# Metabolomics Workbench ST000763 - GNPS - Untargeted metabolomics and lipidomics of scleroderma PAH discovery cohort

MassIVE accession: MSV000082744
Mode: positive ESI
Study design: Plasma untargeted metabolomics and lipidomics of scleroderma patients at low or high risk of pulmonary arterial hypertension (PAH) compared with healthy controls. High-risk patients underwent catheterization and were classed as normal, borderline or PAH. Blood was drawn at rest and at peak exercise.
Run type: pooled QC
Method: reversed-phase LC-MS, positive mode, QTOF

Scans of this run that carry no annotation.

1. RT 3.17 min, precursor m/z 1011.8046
309.210 (3), 667.516 (83), 727.536 (11), 1011.808 (100)

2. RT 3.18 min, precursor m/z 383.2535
309.212 (10), 323.226 (100), 324.224 (4), 341.241 (3), 383.253 (51)

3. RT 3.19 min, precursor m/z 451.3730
84.083 (2), 100.111 (1), 315.229 (11), 352.170 (2), 352.204 (2), 369.296 (2), 389.261 (14), 389.281 (2), 391.243 (1), 433.362 (4), 451.375 (100)

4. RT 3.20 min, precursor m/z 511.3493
59.063 (21), 83.087 (3), 105.113 (2), 184.072 (4), 184.084 (1), 331.227 (11), 347.240 (1), 368.275 (12), 375.246 (1), 391.242 (6), 449.252 (2), 451.325 (2), 511.353 (100)

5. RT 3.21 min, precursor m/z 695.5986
100.112 (4), 350.309 (17), 351.308 (100), 580.539 (51), 635.344 (3), 635.435 (11), 635.461 (9), 695.596 (28)

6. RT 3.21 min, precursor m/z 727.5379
309.210 (21), 323.232 (9), 383.254 (12), 443.266 (29), 607.516 (3), 653.510 (4), 667.327 (5), 667.519 (100), 727.536 (10)

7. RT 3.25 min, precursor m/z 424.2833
81.074 (3), 166.063 (3), 208.171 (7), 222.121 (4), 237.148 (43), 239.142 (9), 266.149 (8), 282.140 (8), 323.222 (32), 325.281 (8), 341.204 (15), 383.246 (9), 407.331 (23), 424.281 (100)

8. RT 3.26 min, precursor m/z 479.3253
59.064 (68), 88.078 (13), 88.114 (45), 89.081 (5), 89.117 (39), 140.068 (21), 141.069 (9), 181.015 (10), 276.124 (17), 415.368 (11), 443.370 (33), 461.375 (100)

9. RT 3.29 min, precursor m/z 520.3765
83.089 (2), 100.113 (34), 184.073 (4), 460.241 (1), 467.391 (1), 485.393 (1), 503.311 (4), 503.413 (3), 520.371 (100)

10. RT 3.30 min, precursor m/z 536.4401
59.064 (6), 100.113 (8), 281.047 (8), 437.201 (3), 437.376 (3), 442.370 (8), 460.374 (32), 476.220 (3), 478.194 (3), 478.237 (3), 478.386 (82), 501.423 (3), 519.426 (4), 536.440 (100)

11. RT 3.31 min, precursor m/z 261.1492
54.988 (8), 98.976 (100), 99.980 (22), 140.002 (56), 140.993 (6), 141.005 (25), 158.997 (28), 159.034 (10), 160.005 (27), 160.034 (16), 200.930 (15), 201.029 (33), 201.057 (16), 220.085 (12)

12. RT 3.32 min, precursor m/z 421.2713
88.077 (5), 100.112 (5), 113.000 (20), 169.025 (91), 198.957 (19), 217.031 (4), 240.983 (6), 256.997 (30), 326.042 (22), 361.041 (5), 421.272 (100)

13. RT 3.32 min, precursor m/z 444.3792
59.063 (32), 100.113 (6), 175.918 (2), 199.076 (2), 233.197 (3), 299.151 (4), 315.182 (4), 324.220 (5), 363.367 (2), 399.250 (14), 409.360 (2), 427.295 (3), 427.338 (2), 444.378 (100)

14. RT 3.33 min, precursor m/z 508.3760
88.076 (49), 88.114 (100), 88.125 (13), 121.101 (4), 448.239 (6), 450.244 (4), 455.397 (6), 473.361 (6), 491.198 (8), 491.245 (4), 491.300 (10)

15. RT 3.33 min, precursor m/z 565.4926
88.114 (7), 140.068 (5), 414.376 (5), 442.355 (3), 442.373 (6), 460.379 (28), 478.388 (100), 505.309 (5), 565.491 (49)

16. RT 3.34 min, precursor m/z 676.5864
83.089 (1), 100.113 (19), 184.073 (2), 279.231 (2), 557.166 (4), 559.478 (2), 577.485 (1), 616.176 (37), 616.423 (3), 676.585 (100)

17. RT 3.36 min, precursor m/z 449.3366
59.063 (61), 366.215 (3), 431.384 (2), 449.336 (100)

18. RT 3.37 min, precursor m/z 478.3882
88.077 (23), 88.114 (75), 415.355 (2), 442.370 (5), 460.380 (12), 478.385 (100)

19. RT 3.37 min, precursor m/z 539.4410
59.061 (5), 59.064 (5), 59.071 (6), 100.114 (4), 105.026 (1), 184.079 (3), 479.266 (5), 539.441 (100)

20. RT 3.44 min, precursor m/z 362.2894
81.069 (14), 100.115 (18), 109.100 (12), 154.935 (13), 155.106 (33), 186.147 (32), 187.131 (20), 241.988 (33), 253.249 (17), 261.167 (14), 279.177 (47), 327.288 (84), 345.296 (82), 362.290 (100)

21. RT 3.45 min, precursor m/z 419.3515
59.068 (3), 71.090 (4), 125.059 (13), 127.149 (3), 149.023 (18), 153.054 (13), 192.946 (4), 261.131 (3), 318.181 (3), 359.113 (3), 359.293 (3), 377.186 (3), 378.102 (3), 419.348 (100)

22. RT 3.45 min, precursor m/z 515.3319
100.114 (2), 229.114 (2), 318.322 (3), 389.295 (4), 413.259 (3), 418.377 (5), 453.334 (14), 455.058 (2), 455.307 (5), 471.325 (6), 471.341 (23), 480.372 (2), 480.406 (2), 515.336 (100)

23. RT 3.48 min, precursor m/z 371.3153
59.064 (46), 100.114 (18), 101.062 (21), 111.047 (13), 121.099 (9), 129.055 (60), 147.067 (14), 241.173 (21), 259.195 (17), 284.158 (20), 285.013 (9), 353.016 (10), 355.072 (12), 371.311 (100)

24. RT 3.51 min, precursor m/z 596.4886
83.085 (4), 100.113 (13), 263.244 (3), 515.485 (4), 525.460 (13), 543.474 (59), 561.484 (83), 578.481 (3), 579.496 (34), 596.492 (100)

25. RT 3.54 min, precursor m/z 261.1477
98.976 (100), 99.981 (27), 140.002 (32), 141.005 (30), 158.996 (15), 159.032 (28), 160.001 (14), 160.036 (21), 200.024 (7), 200.059 (9), 201.026 (8), 201.063 (24), 219.124 (8), 244.139 (6)

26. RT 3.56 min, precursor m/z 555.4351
59.064 (12), 356.073 (2), 372.100 (6), 391.284 (6), 413.255 (3), 417.377 (2), 445.403 (2), 451.304 (2), 451.319 (3), 456.271 (3), 495.298 (7), 497.265 (3), 501.455 (2), 555.435 (100)

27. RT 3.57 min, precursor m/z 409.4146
100.113 (18), 113.131 (3), 149.023 (100), 150.026 (59), 167.034 (19), 168.039 (5), 261.141 (6), 262.149 (5), 279.154 (3), 280.164 (12), 325.179 (3), 349.269 (4), 391.355 (5), 392.287 (84)

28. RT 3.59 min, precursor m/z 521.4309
59.063 (22), 100.113 (9), 101.111 (3), 184.073 (11), 185.063 (7), 227.205 (3), 251.155 (4), 422.232 (5), 422.290 (5), 436.391 (6), 438.217 (7), 463.359 (4), 504.311 (11), 521.432 (100)

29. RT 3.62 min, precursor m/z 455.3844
59.064 (19), 100.113 (10), 155.107 (4), 302.142 (7), 308.196 (5), 356.216 (5), 368.186 (5), 368.224 (10), 395.269 (5), 397.327 (4), 413.266 (16), 414.268 (100), 437.384 (4), 438.396 (4)

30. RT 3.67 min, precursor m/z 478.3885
88.077 (25), 88.114 (80), 460.379 (4), 460.413 (3), 478.385 (100)

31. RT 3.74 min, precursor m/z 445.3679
165.090 (6), 167.065 (6), 324.975 (6), 340.985 (6), 341.014 (22), 346.013 (11), 362.144 (6), 403.352 (6), 427.355 (37), 427.384 (11), 428.150 (7), 428.296 (9), 429.082 (7), 445.361 (100)

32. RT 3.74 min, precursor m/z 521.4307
59.064 (88), 88.114 (21), 100.111 (37), 101.115 (17), 151.080 (27), 155.078 (20), 363.247 (31), 417.332 (22), 420.257 (34), 434.235 (46), 438.234 (34), 461.236 (24), 461.331 (71), 521.437 (100)

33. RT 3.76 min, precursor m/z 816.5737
184.072 (11), 185.075 (1), 716.480 (1), 780.552 (1), 798.558 (15), 816.569 (100)

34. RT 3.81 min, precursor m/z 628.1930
207.032 (9), 223.063 (24), 266.999 (22), 281.050 (19), 297.082 (6), 341.020 (17), 355.070 (88), 371.101 (100), 429.089 (14), 445.120 (29), 593.155 (6), 611.158 (5), 628.190 (67)

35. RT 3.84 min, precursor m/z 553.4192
59.064 (18), 100.112 (3), 109.098 (1), 163.125 (1), 475.343 (5), 489.450 (3), 489.462 (9), 493.326 (2), 493.354 (4), 517.457 (11), 518.454 (1), 535.455 (4), 535.489 (2), 553.417 (100)

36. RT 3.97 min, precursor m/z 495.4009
301.139 (5), 381.347 (7), 389.345 (7), 413.267 (100), 417.374 (5), 435.342 (9), 445.361 (4), 477.375 (8), 477.397 (37)

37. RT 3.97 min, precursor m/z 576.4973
95.086 (4), 209.153 (3), 279.231 (66), 375.325 (4), 417.368 (5), 447.351 (5), 475.374 (3), 523.450 (3), 541.461 (14), 559.471 (100), 576.494 (96)

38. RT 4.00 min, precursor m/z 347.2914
98.984 (4), 139.005 (3), 165.039 (1), 179.039 (1), 226.972 (2), 252.991 (3), 253.994 (3), 254.011 (3), 285.022 (2), 330.021 (10), 347.288 (100)

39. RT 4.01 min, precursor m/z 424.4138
83.087 (13), 100.113 (100), 239.148 (9), 325.288 (12), 389.297 (5), 407.336 (7), 424.417 (75)

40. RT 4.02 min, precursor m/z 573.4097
59.063 (10), 295.215 (1), 573.409 (100)

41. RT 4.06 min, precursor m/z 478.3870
88.077 (26), 88.113 (100), 461.363 (4)

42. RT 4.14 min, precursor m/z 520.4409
88.076 (20), 88.116 (28), 100.113 (53), 133.090 (25), 177.069 (9), 177.103 (9), 184.067 (10), 437.203 (7), 460.065 (23), 502.329 (8), 502.365 (32), 503.307 (55), 520.438 (100)

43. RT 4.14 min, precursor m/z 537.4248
59.063 (23), 281.047 (1), 282.053 (3), 337.209 (6), 375.282 (8), 477.331 (9), 537.423 (100)

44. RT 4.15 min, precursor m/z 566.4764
88.078 (3), 88.113 (26), 100.113 (4), 135.110 (2), 243.215 (2), 279.195 (2), 289.194 (2), 369.350 (49), 391.325 (5), 419.355 (8), 461.358 (4), 479.372 (35), 531.429 (3), 566.474 (100)

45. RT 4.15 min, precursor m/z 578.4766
100.112 (7), 165.092 (4), 279.231 (5), 281.242 (4), 335.257 (4), 391.312 (5), 419.358 (20), 461.362 (8), 479.371 (67), 507.446 (4), 525.465 (9), 543.475 (21), 561.485 (80), 578.485 (100)

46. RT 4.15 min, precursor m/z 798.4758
100.111 (3), 149.022 (2), 167.038 (2), 184.071 (10), 391.281 (13), 431.234 (3), 639.493 (2), 657.502 (3), 699.380 (7), 754.356 (1), 762.494 (2), 780.524 (3), 780.559 (6), 798.479 (100)

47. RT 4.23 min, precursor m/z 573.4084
59.064 (10), 111.094 (2), 183.186 (3), 293.204 (2), 469.117 (2), 513.313 (2), 513.339 (2), 537.447 (1), 555.443 (3), 555.471 (1), 556.396 (1), 556.428 (2), 556.475 (3), 573.417 (100)

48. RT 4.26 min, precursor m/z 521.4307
59.062 (10), 100.113 (4), 281.055 (8), 349.298 (4), 417.266 (4), 419.368 (3), 461.193 (8), 463.369 (5), 485.426 (3), 503.103 (4), 503.348 (6), 503.369 (6), 504.309 (4), 521.431 (100)

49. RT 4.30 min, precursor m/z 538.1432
191.000 (4), 207.032 (60), 223.063 (95), 225.041 (3), 281.051 (100), 297.085 (13), 299.063 (13), 503.114 (8), 521.120 (38), 538.145 (35)

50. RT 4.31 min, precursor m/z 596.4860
100.112 (21), 155.068 (4), 245.225 (4), 419.352 (42), 461.367 (6), 463.371 (6), 479.371 (7), 515.468 (5), 515.487 (7), 525.461 (4), 543.480 (14), 561.489 (46), 579.501 (26), 596.489 (100)

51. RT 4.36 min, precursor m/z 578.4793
100.113 (7), 417.367 (4), 419.352 (5), 443.350 (5), 461.361 (10), 479.371 (100), 525.461 (6), 543.475 (21), 561.485 (70), 578.483 (92)

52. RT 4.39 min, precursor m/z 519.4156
59.063 (19), 129.104 (2), 337.323 (3), 501.330 (3), 501.350 (6), 519.417 (100)

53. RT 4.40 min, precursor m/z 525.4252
59.064 (16), 100.114 (6), 376.290 (3), 484.344 (3), 525.424 (100)

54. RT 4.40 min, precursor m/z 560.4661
100.112 (6), 149.059 (6), 177.055 (18), 179.073 (7), 217.121 (9), 219.098 (4), 233.110 (4), 249.257 (4), 401.340 (4), 425.341 (13), 443.351 (100), 461.363 (85), 525.417 (3), 560.468 (73)

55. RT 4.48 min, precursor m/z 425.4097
88.077 (100), 88.113 (97), 326.296 (4), 408.348 (3), 425.413 (70)

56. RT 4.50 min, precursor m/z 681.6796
344.350 (100), 621.397 (7), 621.430 (8), 681.686 (31)

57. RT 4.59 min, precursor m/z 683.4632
59.063 (7), 500.428 (4), 500.446 (18), 545.292 (2), 563.305 (3), 563.324 (3), 591.376 (2), 601.408 (6), 623.177 (4), 623.293 (4), 623.320 (12), 623.429 (13), 624.433 (36), 683.468 (100)

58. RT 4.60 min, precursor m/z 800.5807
184.073 (17), 641.520 (3), 782.565 (68), 800.571 (100)

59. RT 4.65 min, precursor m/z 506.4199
88.078 (6), 88.113 (21), 141.056 (4), 265.062 (8), 321.131 (27), 377.188 (71), 389.347 (6), 407.349 (59), 418.398 (4), 433.252 (49), 446.350 (4), 489.312 (100), 489.343 (8), 506.420 (15)

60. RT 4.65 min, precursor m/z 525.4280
59.062 (14), 184.074 (4), 525.421 (100)

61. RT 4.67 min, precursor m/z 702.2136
207.031 (5), 223.063 (15), 266.999 (13), 281.050 (23), 297.082 (11), 315.094 (3), 341.017 (31), 355.069 (70), 371.100 (63), 429.087 (51), 445.119 (47), 519.137 (4), 667.176 (13), 702.211 (100)

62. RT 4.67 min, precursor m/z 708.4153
88.077 (2), 88.113 (14), 359.064 (1), 451.118 (1), 509.183 (1), 621.310 (2), 706.169 (1), 708.408 (100)

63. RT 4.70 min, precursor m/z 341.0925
73.047 (9), 152.059 (6), 165.066 (15), 194.914 (3), 229.046 (5), 247.050 (5), 265.071 (9), 324.973 (6), 341.094 (100)

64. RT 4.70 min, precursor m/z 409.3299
71.090 (6), 149.025 (70), 150.025 (52), 162.947 (7), 165.091 (7), 167.030 (7), 168.036 (7), 195.115 (7), 211.111 (8), 217.062 (6), 247.884 (8), 322.222 (19), 392.287 (100), 409.334 (34)

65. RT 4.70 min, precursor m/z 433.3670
113.061 (7), 125.057 (5), 155.072 (15), 155.090 (2), 167.075 (10), 321.280 (3), 391.346 (1), 433.370 (100)

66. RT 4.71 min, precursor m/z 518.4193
55.058 (2), 83.090 (6), 100.113 (61), 369.362 (2), 419.312 (10), 459.236 (4), 518.419 (100)

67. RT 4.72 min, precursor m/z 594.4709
83.087 (2), 100.112 (11), 147.117 (2), 149.136 (3), 184.073 (5), 201.164 (2), 243.205 (2), 287.283 (3), 397.384 (66), 487.043 (2), 559.465 (8), 559.498 (2), 576.444 (3), 594.468 (100)

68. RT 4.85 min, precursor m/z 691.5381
125.001 (4), 184.072 (44), 413.266 (2), 593.499 (3), 691.529 (100)

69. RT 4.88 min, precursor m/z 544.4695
55.059 (2), 88.114 (8), 100.112 (37), 184.072 (12), 226.015 (8), 227.012 (8), 461.261 (16), 485.370 (4), 509.324 (24), 509.362 (5), 509.391 (5), 526.364 (7), 527.339 (35), 544.474 (100)

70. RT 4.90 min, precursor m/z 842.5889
184.073 (12), 524.366 (1), 662.429 (1), 702.469 (2), 743.447 (1), 806.575 (1), 824.581 (10), 842.590 (100)

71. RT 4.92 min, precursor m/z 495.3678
125.059 (15), 153.054 (17), 169.051 (4), 391.317 (5), 413.269 (46), 419.349 (100), 435.359 (6), 495.369 (91)

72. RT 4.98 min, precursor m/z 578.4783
100.114 (32), 401.346 (6), 435.358 (6), 461.385 (8), 479.198 (6), 479.371 (13), 507.466 (6), 517.374 (6), 518.341 (11), 525.461 (20), 543.474 (56), 560.480 (6), 561.486 (100), 578.474 (97)

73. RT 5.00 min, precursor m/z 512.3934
327.198 (13), 335.331 (11), 357.317 (11), 375.325 (41), 379.349 (16), 389.340 (13), 391.355 (19), 407.348 (51), 417.334 (17), 435.349 (69), 449.365 (20), 453.384 (16), 495.378 (12), 512.398 (100)

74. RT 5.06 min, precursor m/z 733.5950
184.074 (29), 675.544 (100), 733.594 (16)

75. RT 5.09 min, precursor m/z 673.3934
184.068 (38), 184.079 (100), 429.366 (76), 566.047 (88)

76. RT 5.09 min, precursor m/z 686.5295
184.073 (41), 474.470 (5), 514.457 (19), 514.484 (7), 638.451 (36), 675.541 (100), 686.528 (41)

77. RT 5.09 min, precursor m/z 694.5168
184.074 (2), 280.262 (1), 346.009 (2), 357.253 (1), 448.786 (3), 474.465 (11), 492.479 (10), 579.532 (23), 610.403 (1), 628.401 (1), 636.476 (2), 654.413 (1), 664.975 (10), 694.515 (100)

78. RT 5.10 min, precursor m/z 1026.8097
622.466 (5), 638.451 (27), 681.525 (3), 681.551 (26), 697.518 (100), 698.510 (20), 699.538 (3), 1026.798 (97)

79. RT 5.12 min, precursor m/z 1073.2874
638.452 (10), 675.559 (2), 697.500 (4), 697.530 (35), 697.560 (8), 698.501 (7), 698.536 (22), 736.554 (7), 774.497 (26), 1042.174 (7), 1043.282 (2), 1073.292 (100)

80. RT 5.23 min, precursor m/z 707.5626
494.492 (3), 500.481 (1), 518.495 (1), 524.500 (14), 648.493 (26), 707.564 (100)

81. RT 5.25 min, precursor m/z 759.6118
184.073 (27), 701.558 (100), 759.602 (21)

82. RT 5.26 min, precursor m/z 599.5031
88.110 (1), 313.277 (14), 413.265 (1), 599.497 (100)

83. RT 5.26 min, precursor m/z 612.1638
207.033 (16), 223.064 (27), 265.018 (3), 266.997 (6), 281.051 (91), 297.082 (62), 299.059 (10), 355.071 (98), 371.101 (11), 373.085 (11), 595.134 (21), 612.167 (100)

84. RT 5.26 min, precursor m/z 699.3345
119.087 (12), 184.070 (39), 595.168 (35), 638.147 (27), 639.149 (50), 639.176 (18), 640.467 (100), 640.493 (18)

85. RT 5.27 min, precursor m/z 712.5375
184.074 (45), 500.490 (6), 518.478 (5), 540.478 (27), 664.468 (42), 683.032 (7), 701.559 (100), 712.535 (83)

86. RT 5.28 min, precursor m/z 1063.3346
184.075 (8), 540.459 (6), 664.474 (24), 665.470 (8), 700.533 (5), 701.558 (86), 702.544 (12), 702.571 (30), 723.513 (9), 723.546 (45), 724.549 (24), 804.585 (4), 884.615 (4), 1063.321 (100)

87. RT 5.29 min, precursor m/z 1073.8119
664.466 (12), 723.538 (100), 724.540 (4), 1073.816 (69)

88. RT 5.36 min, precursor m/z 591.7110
100.112 (13), 101.115 (1), 366.352 (1), 491.595 (2), 533.352 (5), 591.712 (100)

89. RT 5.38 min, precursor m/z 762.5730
184.073 (19), 704.524 (100), 724.543 (4), 762.578 (48)

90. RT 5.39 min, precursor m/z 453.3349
187.037 (26), 421.358 (1), 435.374 (8), 453.334 (100)

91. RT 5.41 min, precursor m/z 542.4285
114.066 (29), 165.091 (2), 222.984 (2), 225.006 (8), 235.027 (3), 253.033 (3), 465.300 (2), 477.283 (3), 495.304 (4), 507.334 (33), 524.367 (3), 525.351 (6), 525.445 (4), 542.433 (100)
